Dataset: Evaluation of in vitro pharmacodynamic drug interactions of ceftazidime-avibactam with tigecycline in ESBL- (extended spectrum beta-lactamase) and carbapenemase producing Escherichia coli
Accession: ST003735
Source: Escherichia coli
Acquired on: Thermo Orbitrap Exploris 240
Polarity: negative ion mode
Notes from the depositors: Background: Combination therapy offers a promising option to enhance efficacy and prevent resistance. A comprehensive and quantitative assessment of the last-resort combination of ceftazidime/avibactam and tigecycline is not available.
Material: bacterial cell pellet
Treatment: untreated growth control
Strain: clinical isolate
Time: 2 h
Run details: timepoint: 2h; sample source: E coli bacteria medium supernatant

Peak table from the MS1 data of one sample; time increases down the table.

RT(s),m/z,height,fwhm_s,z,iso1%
1188,214.1100,8.4e4,4,-,-
1188,242.1048,8.3e4,3,-,-
1188,199.0738,8.2e4,6,-,-
1188,305.1270,8.1e4,3,-,-
1188,199.0626,8.0e4,3,-,-
1188,172.0711,7.9e4,3,-,-
1188,213.0782,7.5e4,5,-,-
1188,249.0896,7.5e4,5,-,-
1188,240.0891,7.3e4,4,-,-
1188,241.1209,7.3e4,4,-,-
1188,226.1100,7.0e4,3,-,-
1189,155.0019,8.5e5,4,-,-
1189,61.0181,2.0e6,2,-,-
1189,73.0295,8.6e5,2,-,-
1189,141.0170,5.8e5,7,-,-
1191,83.0251,1.8e6,7,-,-
1191,109.0408,8.1e5,4,-,-
1191,91.0302,7.2e5,4,-,-
1191,124.0517,4.5e5,8,1,4
1191,118.0412,2.8e5,6,-,-
1191,66.0098,2.1e5,6,-,-
1191,105.0459,2.1e5,6,-,-
1191,90.0098,1.6e5,5,-,-
1191,116.0255,1.6e5,6,-,-
1192,155.0019,8.2e5,8,-,-
1194,132.0568,5.2e5,6,-,-
1196,73.0295,1.0e6,10,-,-
1196,171.8320,1.3e5,18,-,-
1197,83.0251,1.7e6,6,-,-
1197,141.0170,5.8e5,4,-,-
